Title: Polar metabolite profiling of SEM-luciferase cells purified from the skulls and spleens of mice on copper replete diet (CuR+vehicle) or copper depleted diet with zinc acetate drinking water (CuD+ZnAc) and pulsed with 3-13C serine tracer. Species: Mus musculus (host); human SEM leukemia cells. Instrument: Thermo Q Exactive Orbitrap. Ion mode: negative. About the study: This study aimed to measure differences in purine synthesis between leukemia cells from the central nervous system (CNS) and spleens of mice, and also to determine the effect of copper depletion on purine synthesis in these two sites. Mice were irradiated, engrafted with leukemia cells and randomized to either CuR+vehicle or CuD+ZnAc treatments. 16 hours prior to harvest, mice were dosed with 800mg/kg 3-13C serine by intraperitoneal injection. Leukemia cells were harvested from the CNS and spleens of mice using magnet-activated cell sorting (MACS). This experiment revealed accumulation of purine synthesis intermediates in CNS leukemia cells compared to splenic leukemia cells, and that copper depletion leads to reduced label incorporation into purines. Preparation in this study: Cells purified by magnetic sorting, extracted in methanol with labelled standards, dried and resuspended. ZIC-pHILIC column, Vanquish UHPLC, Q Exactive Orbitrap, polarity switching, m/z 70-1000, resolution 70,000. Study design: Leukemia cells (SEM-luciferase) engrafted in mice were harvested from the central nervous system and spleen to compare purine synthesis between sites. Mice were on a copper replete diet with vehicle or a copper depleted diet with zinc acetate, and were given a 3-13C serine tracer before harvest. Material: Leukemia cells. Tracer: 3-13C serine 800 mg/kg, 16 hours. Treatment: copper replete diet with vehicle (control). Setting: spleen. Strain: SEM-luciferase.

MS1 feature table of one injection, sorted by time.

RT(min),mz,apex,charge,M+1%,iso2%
4.78,185.987,7.7e5,-,-,-
4.78,87.009,7.1e5,-,-,-
4.80,119.035,1.1e6,-,-,-
4.80,157.124,1.1e6,-,-,-
4.80,218.104,8.0e5,-,-,-
4.82,222.983,2.3e6,-,-,-
4.82,154.996,1.4e6,-,-,-
4.82,910.022,1.4e6,-,-,-
4.82,136.004,9.8e5,-,-,-
4.84,213.982,9.8e5,-,-,-
4.84,147.020,7.9e5,-,-,-
4.86,395.997,1.3e6,-,-,-
4.86,170.959,1.0e6,-,-,-
4.86,333.020,9.8e5,-,-,-
4.86,286.920,9.5e5,-,-,-
4.88,151.994,7.6e5,-,-,-
4.90,262.989,1.4e6,-,-,-
4.90,380.988,1.4e6,-,-,-
4.90,722.164,8.8e5,-,-,-
4.91,258.095,2.1e6,-,-,-
4.91,791.019,1.6e6,-,-,-
4.91,417.951,1.6e6,-,-,-
4.91,85.004,1.4e6,-,-,-
4.91,394.917,1.3e6,-,-,-
4.91,828.899,8.1e5,-,-,-
4.93,822.915,2.0e6,1,43,-
4.93,161.036,1.1e6,-,-,-
4.93,395.016,1.0e6,-,-,-
4.93,230.009,7.5e5,-,-,-
4.95,154.997,1.3e6,-,-,-
4.97,309.994,6.0e5,-,-,-
4.99,261.990,8.7e5,-,-,-
4.99,108.976,6.8e5,-,-,-
5.01,257.870,1.8e6,-,-,-
5.01,492.934,1.0e6,-,-,-
5.01,91.717,1.0e6,-,-,-
5.01,156.001,8.9e5,-,-,-
5.01,115.004,6.6e5,-,-,-
5.03,154.058,2.9e6,-,-,-
5.03,707.146,2.6e6,-,-,-
5.03,340.205,9.5e5,-,-,-
5.03,277.010,9.1e5,-,-,-
5.03,127.004,6.2e5,-,-,-
5.03,121.030,5.6e5,-,-,-
5.07,759.975,3.8e6,-,-,-
5.07,576.770,1.1e6,-,-,-
5.07,294.994,7.7e5,-,-,-
5.07,94.996,5.4e5,-,-,-
5.09,226.010,8.9e5,-,-,-
5.09,201.997,8.1e5,-,-,-
5.11,761.972,1.0e6,-,-,-
5.11,289.030,7.3e5,-,-,-
5.11,103.040,6.7e5,-,-,-
5.11,88.108,5.7e5,-,-,-
5.11,244.008,5.6e5,-,-,-
5.11,84.332,4.8e5,-,-,-
5.12,306.968,1.9e6,-,-,-
5.12,735.177,1.2e6,-,-,-
5.12,310.978,8.6e5,-,-,-
5.12,333.020,6.9e5,-,-,-
5.12,263.973,6.6e5,-,-,-
5.12,111.986,4.9e5,-,-,-
5.14,75.009,7.9e5,-,-,-
5.18,228.008,7.6e5,-,-,-
5.20,159.030,2.1e6,-,-,-
5.20,88.218,4.2e5,-,-,-
5.22,791.002,1.2e6,-,-,-
5.22,189.980,9.3e5,-,-,-
5.24,141.985,7.3e5,-,-,-
5.26,760.970,2.1e6,-,-,-
5.26,594.980,1.9e6,-,-,-
5.26,178.988,5.5e5,-,-,-
5.28,218.990,7.4e5,-,-,-
5.28,174.099,6.6e5,-,-,-
5.30,235.978,9.6e5,-,-,-
5.30,834.906,7.8e5,-,-,-
5.30,243.986,7.5e5,-,-,-
5.30,396.998,7.3e5,-,-,-
5.30,256.237,5.4e5,-,-,-
5.32,289.038,2.4e6,-,-,-
5.32,395.181,1.9e6,-,-,-
5.32,395.943,1.1e6,-,-,-
5.32,283.988,8.7e5,-,-,-
5.32,708.149,7.7e5,-,-,-
5.32,198.015,7.2e5,-,-,-
5.32,761.972,6.7e5,-,-,-
5.32,109.041,5.6e5,-,-,-
5.32,142.963,5.5e5,-,-,-
5.34,141.020,3.0e6,-,-,-
5.35,395.009,1.9e6,-,-,-
5.35,395.997,1.5e6,-,-,-
5.35,394.917,1.3e6,-,-,-
5.37,377.055,1.2e6,-,-,-
5.37,693.130,6.4e5,-,-,-
5.39,292.965,8.3e5,-,-,-
5.39,109.983,4.4e5,-,-,-
5.39,241.975,3.9e5,-,-,-
5.41,258.091,7.3e5,-,-,-
5.41,152.985,6.3e5,-,-,-
5.43,277.991,1.6e6,-,-,-
5.43,281.052,8.4e5,-,-,-
5.43,608.976,6.0e5,-,-,-
5.43,232.986,5.8e5,-,-,-
5.45,263.041,1.1e6,-,-,-
5.45,722.164,8.3e5,-,-,-
5.45,217.021,7.6e5,-,-,-
5.45,309.994,5.6e5,-,-,-
5.45,122.025,4.8e5,-,-,-
5.47,146.083,6.6e5,-,-,-
5.49,150.002,5.9e5,-,-,-
5.49,130.015,5.1e5,-,-,-
5.49,88.108,4.2e5,-,-,-
5.51,101.025,3.0e6,-,-,-
5.51,83.014,1.8e6,-,-,-
5.51,216.016,1.7e6,-,-,-
5.51,395.942,1.1e6,-,-,-
5.51,408.049,1.0e6,-,-,-
5.51,194.012,5.6e5,-,-,-
5.51,136.993,5.5e5,-,-,-
5.51,273.006,5.3e5,-,-,-
5.51,199.991,4.1e5,-,-,-
5.53,409.044,3.4e6,-,-,-
5.53,425.005,1.1e6,-,-,-
5.53,364.054,6.8e5,-,-,-
5.53,131.024,4.2e5,-,-,-
5.55,85.030,3.7e6,-,-,-
5.55,102.020,2.3e6,-,-,-
5.55,390.039,2.1e6,-,-,-
5.55,584.979,1.9e6,-,-,-
5.55,555.023,1.7e6,-,-,-
5.55,226.997,1.7e6,-,-,-
5.55,127.004,1.4e6,-,-,-
5.55,834.906,7.9e5,-,-,-
5.55,124.988,6.1e5,-,-,-
5.55,595.995,5.9e5,-,-,-
5.57,223.083,1.8e6,-,-,-
5.57,71.014,1.6e6,-,-,-
5.57,163.062,9.6e5,-,-,-
5.57,270.043,8.9e5,-,-,-
5.57,319.004,5.7e5,-,-,-
5.57,537.010,5.4e5,-,-,-
5.59,347.027,2.7e6,-,-,-
5.59,415.010,1.7e6,-,-,-
5.59,213.982,9.9e5,-,-,-
5.59,316.041,8.6e5,-,-,-
5.59,184.023,3.4e5,-,-,-
5.60,128.072,9.5e5,-,-,-
5.60,517.213,5.1e5,-,-,-
5.60,245.016,4.6e5,-,-,-
5.60,179.057,3.4e5,-,-,-
5.62,395.178,1.4e6,-,-,-
5.62,373.023,7.0e5,-,-,-
5.64,394.762,1.2e6,-,-,-
5.64,395.996,1.1e6,-,-,-
5.64,410.049,8.9e5,-,-,-
5.64,605.005,8.0e5,-,-,-
5.64,492.934,7.5e5,-,-,-
5.64,277.010,6.1e5,-,-,-
5.64,73.030,4.0e5,-,-,-
5.66,394.751,1.3e6,-,-,-
5.68,91.718,4.7e5,-,-,-
5.70,395.016,8.9e5,-,-,-
5.70,394.887,5.9e5,-,-,-
5.70,96.009,5.2e5,-,-,-
5.70,815.925,5.0e5,-,-,-
5.70,233.977,4.4e5,-,-,-
5.70,154.994,4.0e5,-,-,-
5.70,156.996,3.6e5,-,-,-
5.72,363.998,2.7e6,-,-,-
5.72,394.756,1.6e6,-,-,-
5.72,174.984,6.4e5,-,-,-
5.72,134.007,6.1e5,-,-,-
5.72,585.983,5.7e5,-,-,-
5.74,394.902,6.1e5,-,-,-
5.74,189.005,5.1e5,-,-,-
5.74,300.018,3.7e5,-,-,-
5.76,138.989,4.9e5,-,-,-
5.78,139.990,2.4e6,-,-,-
5.78,257.996,1.7e6,-,-,-
5.78,395.185,1.1e6,-,-,-
5.78,122.025,5.3e5,-,-,-
5.78,256.975,4.4e5,-,-,-
5.78,167.989,3.6e5,-,-,-
5.84,394.917,7.6e5,-,-,-
5.84,418.943,5.2e5,-,-,-
5.84,124.988,5.2e5,-,-,-
5.84,432.922,4.7e5,-,-,-
5.84,708.149,4.2e5,-,-,-
5.84,137.025,4.1e5,-,-,-
5.84,310.978,3.0e5,-,-,-
5.84,218.991,2.9e5,-,-,-
5.85,90.028,4.8e5,-,-,-
5.87,122.086,3.5e6,-,-,-
5.87,141.017,3.2e6,-,-,-
5.87,532.965,6.7e5,-,-,-
5.87,198.015,2.8e5,-,-,-
5.91,183.013,3.9e5,-,-,-
5.93,139.990,2.6e6,-,-,-
5.93,306.968,9.9e5,-,-,-
5.93,395.943,8.0e5,-,-,-
